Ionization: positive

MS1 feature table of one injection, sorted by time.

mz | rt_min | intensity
523.495 | 15.05 | 1.4e1
102.089 | 15.05 | 1.3e1
537.525 | 15.05 | 1.2e1
593.586 | 15.05 | 1.2e1
538.529 | 15.06 | 3.7e1
550.532 | 15.06 | 3.0e1
117.964 | 15.06 | 2.3e1
736.465 | 15.06 | 1.6e1
628.582 | 15.06 | 1.5e1
223.994 | 15.07 | 4.2e1
256.919 | 15.07 | 2.0e1
527.527 | 15.07 | 1.2e1
622.618 | 15.08 | 3.5e1
537.193 | 15.08 | 2.6e1
313.907 | 15.08 | 2.1e1
634.645 | 15.08 | 1.8e1
588.546 | 15.08 | 1.7e1
580.214 | 15.09 | 3.6e1
991.552 | 15.09 | 2.3e1
102.509 | 15.09 | 1.6e1
137.972 | 15.09 | 1.3e1
641.135 | 15.09 | 3.7e1
582.597 | 15.09 | 2.3e1
546.505 | 15.09 | 2.3e1
525.514 | 15.09 | 1.2e1
185.986 | 15.09 | 1.1e1
525.522 | 15.10 | 1.7e1
621.603 | 15.10 | 1.5e1
688.660 | 15.10 | 1.3e1
1023.475 | 15.11 | 2.8e1
560.521 | 15.11 | 2.1e1
530.358 | 15.11 | 1.7e1
688.147 | 15.11 | 1.7e1
535.503 | 15.11 | 1.6e1
101.011 | 15.12 | 4.4e1
578.203 | 15.12 | 3.0e1
630.600 | 15.12 | 2.4e1
616.584 | 15.12 | 2.1e1
167.989 | 15.12 | 1.3e1
703.139 | 15.12 | 1.1e1
606.591 | 15.13 | 3.2e1
136.025 | 15.13 | 2.3e1
608.614 | 15.13 | 2.2e1
709.118 | 15.13 | 2.0e1
102.128 | 15.13 | 1.3e1
562.539 | 15.14 | 3.0e1
618.600 | 15.14 | 2.7e1
537.517 | 15.14 | 2.7e1
483.280 | 15.14 | 2.6e1
244.889 | 15.14 | 2.4e1
646.629 | 15.14 | 2.3e1
689.134 | 15.14 | 1.6e1
579.572 | 15.14 | 1.6e1
527.222 | 15.14 | 1.5e1
579.176 | 15.14 | 1.4e1
215.895 | 15.14 | 1.3e1
115.967 | 15.15 | 6.0e1
141.960 | 15.15 | 4.3e1
636.643 | 15.15 | 3.0e1
967.549 | 15.15 | 2.9e1
532.489 | 15.15 | 1.9e1
586.539 | 15.15 | 1.8e1
645.626 | 15.15 | 1.2e1
566.568 | 15.15 | 3.1e1
991.570 | 15.15 | 2.6e1
539.536 | 15.15 | 1.6e1
223.992 | 15.16 | 5.2e1
165.995 | 15.16 | 3.7e1
524.521 | 15.16 | 3.2e1
138.984 | 15.16 | 3.2e1
604.583 | 15.16 | 2.4e1
543.203 | 15.17 | 6.1e1
186.983 | 15.17 | 5.3e1
302.977 | 15.17 | 4.8e1
145.958 | 15.17 | 4.8e1
113.965 | 15.17 | 2.2e1
676.690 | 15.17 | 2.0e1
142.990 | 15.18 | 3.7e1
648.651 | 15.18 | 3.2e1
576.563 | 15.18 | 2.5e1
311.265 | 15.19 | 6.0e1
639.122 | 15.19 | 3.5e1
967.567 | 15.19 | 2.6e1
520.486 | 15.19 | 2.5e1
512.520 | 15.19 | 2.5e1
494.474 | 15.19 | 2.4e1
433.234 | 15.19 | 2.3e1
553.554 | 15.19 | 2.0e1
623.648 | 15.19 | 1.9e1
579.203 | 15.19 | 1.6e1
101.967 | 15.19 | 1.3e1
100.960 | 15.20 | 2.6e1
581.222 | 15.20 | 2.2e1
709.132 | 15.20 | 2.0e1
535.511 | 15.20 | 1.7e1
537.531 | 15.20 | 1.6e1
640.149 | 15.20 | 1.6e1
506.267 | 15.20 | 4.3e1
186.987 | 15.20 | 3.9e1
969.584 | 15.20 | 2.6e1
102.510 | 15.20 | 2.0e1
103.959 | 15.20 | 1.9e1
609.615 | 15.20 | 1.8e1
102.128 | 15.20 | 1.7e1
578.568 | 15.21 | 3.7e1
526.533 | 15.21 | 2.8e1
273.133 | 15.21 | 2.0e1
113.969 | 15.22 | 2.6e1
593.268 | 15.22 | 2.5e1
338.347 | 15.22 | 2.5e1
572.521 | 15.22 | 2.4e1
136.025 | 15.22 | 2.2e1
683.176 | 15.22 | 1.2e1
623.625 | 15.22 | 1.2e1
659.633 | 15.22 | 1.1e1
536.519 | 15.23 | 3.4e1
560.522 | 15.23 | 2.2e1
466.266 | 15.24 | 4.3e1
564.554 | 15.24 | 3.9e1
608.618 | 15.24 | 3.3e1
270.101 | 15.24 | 3.1e1
544.219 | 15.24 | 2.3e1
244.888 | 15.24 | 2.1e1
637.291 | 15.24 | 1.5e1
521.487 | 15.24 | 1.3e1
302.981 | 15.25 | 4.7e1
145.960 | 15.25 | 4.4e1
580.207 | 15.25 | 3.9e1
550.535 | 15.25 | 3.6e1
482.468 | 15.25 | 2.0e1
633.609 | 15.25 | 1.7e1
140.999 | 15.26 | 6.2e1
590.574 | 15.26 | 2.9e1
272.117 | 15.26 | 1.4e1
689.133 | 15.26 | 1.3e1
606.602 | 15.26 | 4.1e1
562.539 | 15.26 | 3.9e1
117.963 | 15.26 | 3.3e1
621.601 | 15.26 | 1.8e1
113.517 | 15.26 | 1.7e1
1025.500 | 15.26 | 1.5e1
124.969 | 15.26 | 1.4e1
101.508 | 15.27 | 5.5e1
590.255 | 15.27 | 5.4e1
165.995 | 15.27 | 3.7e1
524.512 | 15.27 | 3.5e1
284.917 | 15.27 | 3.4e1
554.560 | 15.27 | 3.0e1
468.281 | 15.27 | 2.6e1
632.616 | 15.27 | 2.5e1
538.204 | 15.27 | 2.4e1
649.655 | 15.27 | 1.6e1
486.291 | 15.27 | 1.5e1
149.032 | 15.27 | 1.3e1
661.648 | 15.27 | 1.1e1
506.260 | 15.28 | 3.3e1
540.553 | 15.28 | 3.2e1
682.158 | 15.28 | 2.5e1
183.965 | 15.28 | 1.4e1
622.636 | 15.29 | 3.2e1
581.596 | 15.29 | 3.0e1
512.515 | 15.29 | 2.6e1
551.549 | 15.29 | 2.5e1
113.966 | 15.29 | 2.5e1
371.103 | 15.30 | 4.2e1
548.528 | 15.30 | 4.0e1
552.553 | 15.30 | 4.0e1
615.270 | 15.30 | 3.3e1
270.098 | 15.30 | 2.3e1
614.556 | 15.30 | 1.9e1
657.242 | 15.30 | 1.9e1
394.214 | 15.30 | 1.5e1
566.572 | 15.31 | 3.8e1
636.645 | 15.31 | 3.7e1
524.524 | 15.31 | 3.5e1
588.552 | 15.31 | 3.3e1
568.194 | 15.31 | 3.3e1
582.601 | 15.31 | 3.0e1
114.016 | 15.31 | 2.7e1
537.529 | 15.31 | 2.1e1
291.623 | 15.31 | 1.5e1
628.607 | 15.31 | 1.5e1
543.202 | 15.31 | 4.3e1
582.211 | 15.31 | 4.2e1
550.543 | 15.31 | 4.1e1
245.887 | 15.31 | 4.1e1
595.592 | 15.31 | 3.1e1
540.546 | 15.31 | 2.7e1
498.500 | 15.31 | 2.5e1
136.028 | 15.31 | 2.4e1
314.287 | 15.32 | 5.7e1
223.991 | 15.32 | 5.5e1
510.504 | 15.32 | 3.0e1
546.504 | 15.32 | 2.9e1
509.485 | 15.32 | 1.9e1
626.626 | 15.32 | 1.6e1
450.274 | 15.32 | 1.4e1
618.592 | 15.33 | 3.3e1
619.605 | 15.33 | 1.8e1
102.508 | 15.33 | 1.5e1
561.532 | 15.33 | 1.1e1
574.546 | 15.34 | 3.1e1
508.487 | 15.34 | 2.9e1
338.355 | 15.34 | 2.3e1
506.473 | 15.34 | 2.0e1
540.194 | 15.34 | 2.0e1
541.564 | 15.34 | 1.7e1
144.985 | 15.35 | 5.6e1
101.010 | 15.35 | 3.6e1
547.503 | 15.35 | 1.7e1
595.601 | 15.36 | 2.9e1
610.618 | 15.36 | 2.9e1
630.603 | 15.36 | 2.4e1
579.586 | 15.36 | 2.2e1
601.565 | 15.36 | 2.0e1
549.517 | 15.36 | 2.0e1
559.502 | 15.36 | 1.6e1
538.542 | 15.36 | 4.5e1
622.628 | 15.36 | 3.9e1
138.984 | 15.36 | 3.2e1
607.601 | 15.36 | 2.5e1
578.207 | 15.36 | 2.0e1
245.883 | 15.37 | 4.4e1
186.984 | 15.37 | 4.1e1
590.581 | 15.37 | 3.2e1
520.489 | 15.37 | 3.1e1
110.020 | 15.37 | 2.9e1
482.490 | 15.37 | 1.4e1
673.651 | 15.37 | 1.2e1
522.503 | 15.38 | 4.7e1
302.982 | 15.38 | 3.9e1
562.539 | 15.38 | 3.9e1
540.204 | 15.38 | 2.1e1
457.338 | 15.38 | 1.3e1
167.994 | 15.38 | 1.2e1
551.540 | 15.39 | 2.4e1
498.505 | 15.39 | 2.3e1
114.019 | 15.39 | 2.3e1
137.966 | 15.39 | 1.8e1
523.514 | 15.39 | 1.7e1
989.544 | 15.39 | 1.7e1
633.626 | 15.39 | 1.6e1
692.717 | 15.39 | 1.6e1
223.996 | 15.40 | 5.6e1
552.548 | 15.40 | 5.4e1
284.919 | 15.40 | 4.6e1
317.286 | 15.40 | 3.9e1
565.551 | 15.40 | 2.4e1
582.235 | 15.40 | 2.2e1
480.445 | 15.40 | 2.2e1
664.690 | 15.40 | 2.1e1
256.919 | 15.40 | 1.9e1
542.567 | 15.40 | 1.6e1
521.495 | 15.40 | 1.4e1
575.526 | 15.40 | 1.4e1
568.582 | 15.41 | 3.6e1
512.516 | 15.41 | 2.7e1
481.449 | 15.41 | 1.2e1
165.995 | 15.42 | 3.2e1
534.498 | 15.42 | 3.1e1
532.494 | 15.42 | 2.1e1
591.555 | 15.42 | 1.9e1
593.595 | 15.42 | 1.9e1
286.910 | 15.42 | 1.8e1
337.279 | 15.42 | 1.7e1
711.115 | 15.42 | 1.3e1
536.524 | 15.42 | 4.2e1
566.564 | 15.42 | 3.9e1
639.145 | 15.42 | 2.3e1
674.655 | 15.42 | 2.3e1
591.575 | 15.42 | 1.9e1
586.530 | 15.42 | 1.8e1
304.973 | 15.42 | 1.1e1
592.580 | 15.43 | 4.3e1
636.649 | 15.43 | 4.2e1
508.488 | 15.43 | 3.6e1
604.579 | 15.43 | 3.4e1
588.546 | 15.43 | 3.3e1
125.977 | 15.43 | 1.2e1
550.534 | 15.44 | 5.8e1
494.479 | 15.44 | 2.4e1
113.518 | 15.44 | 1.3e1
548.523 | 15.45 | 4.1e1
566.564 | 15.45 | 3.9e1
638.649 | 15.45 | 3.4e1
453.798 | 15.45 | 2.5e1
520.487 | 15.45 | 2.4e1
989.533 | 15.45 | 1.2e1
554.571 | 15.46 | 4.5e1
539.205 | 15.46 | 4.4e1
676.676 | 15.46 | 2.8e1
602.581 | 15.46 | 2.8e1
581.575 | 15.46 | 2.5e1
607.593 | 15.46 | 1.9e1
969.571 | 15.46 | 1.9e1
541.556 | 15.46 | 1.5e1
593.267 | 15.46 | 1.5e1
538.534 | 15.47 | 5.6e1
660.644 | 15.47 | 2.7e1
468.273 | 15.47 | 1.9e1
543.199 | 15.47 | 4.1e1
498.508 | 15.47 | 2.7e1
600.557 | 15.47 | 2.5e1
662.651 | 15.47 | 2.2e1
537.517 | 15.47 | 2.2e1
709.131 | 15.47 | 1.8e1
523.501 | 15.47 | 1.8e1
547.506 | 15.47 | 1.7e1
524.527 | 15.48 | 5.2e1
576.547 | 15.48 | 4.3e1
648.654 | 15.48 | 3.1e1
244.888 | 15.48 | 1.6e1
596.614 | 15.49 | 4.4e1
634.629 | 15.49 | 4.1e1
574.539 | 15.49 | 3.2e1
496.482 | 15.49 | 3.0e1
539.541 | 15.49 | 2.5e1
509.491 | 15.49 | 2.2e1
603.572 | 15.49 | 1.5e1
313.921 | 15.49 | 1.2e1
568.587 | 15.50 | 4.2e1
632.619 | 15.50 | 4.0e1
103.956 | 15.50 | 1.9e1
609.625 | 15.50 | 1.8e1
101.964 | 15.50 | 1.8e1
102.090 | 15.50 | 1.5e1
137.970 | 15.50 | 1.2e1
618.597 | 15.51 | 4.3e1
654.613 | 15.51 | 1.9e1
540.553 | 15.52 | 4.6e1
620.617 | 15.52 | 3.8e1
509.291 | 15.52 | 2.0e1
486.295 | 15.52 | 1.9e1
645.625 | 15.52 | 1.5e1
659.638 | 15.52 | 1.4e1
182.189 | 15.52 | 1.2e1
578.565 | 15.53 | 5.7e1
465.273 | 15.53 | 5.0e1
114.016 | 15.53 | 2.1e1
639.654 | 15.53 | 1.8e1
285.916 | 15.53 | 1.2e1
590.564 | 15.53 | 4.5e1
337.277 | 15.53 | 2.4e1
485.294 | 15.54 | 5.2e1
577.549 | 15.54 | 3.4e1
610.622 | 15.54 | 2.8e1
494.467 | 15.54 | 2.2e1
623.639 | 15.54 | 2.2e1
561.530 | 15.54 | 1.7e1
475.245 | 15.54 | 1.4e1
991.545 | 15.54 | 1.3e1
314.282 | 15.55 | 5.0e1
284.914 | 15.55 | 3.0e1
579.576 | 15.55 | 3.0e1
147.952 | 15.55 | 1.3e1
449.273 | 15.56 | 3.5e1
614.562 | 15.56 | 3.3e1
616.580 | 15.56 | 3.3e1
593.265 | 15.56 | 2.3e1
619.597 | 15.56 | 2.2e1
544.225 | 15.56 | 1.8e1
576.545 | 15.57 | 4.4e1
526.529 | 15.57 | 4.2e1
607.604 | 15.57 | 2.7e1
102.128 | 15.57 | 2.3e1
555.568 | 15.57 | 2.0e1
686.665 | 15.57 | 2.0e1
113.520 | 15.57 | 1.4e1
544.476 | 15.57 | 1.3e1
101.968 | 15.57 | 1.1e1
592.585 | 15.58 | 5.7e1
594.604 | 15.58 | 5.6e1
580.584 | 15.58 | 5.0e1
641.131 | 15.58 | 1.8e1
518.483 | 15.58 | 1.7e1
494.801 | 15.58 | 1.3e1
507.475 | 15.58 | 1.3e1
140.999 | 15.58 | 5.7e1
538.529 | 15.58 | 5.0e1
474.314 | 15.58 | 2.7e1
286.914 | 15.58 | 1.7e1
339.351 | 15.59 | 5.6e1
582.589 | 15.59 | 4.0e1
146.983 | 15.59 | 3.2e1
650.662 | 15.59 | 3.1e1
496.495 | 15.59 | 2.9e1
638.660 | 15.59 | 2.8e1
600.430 | 15.59 | 2.7e1
575.530 | 15.59 | 2.7e1
103.959 | 15.59 | 2.3e1
391.292 | 15.59 | 1.1e1
546.507 | 15.60 | 2.4e1
521.497 | 15.60 | 2.0e1
621.604 | 15.60 | 1.7e1
590.564 | 15.61 | 4.8e1
186.981 | 15.61 | 3.6e1
284.923 | 15.61 | 2.6e1
165.993 | 15.61 | 2.1e1
407.333 | 15.61 | 2.1e1
182.192 | 15.61 | 1.5e1
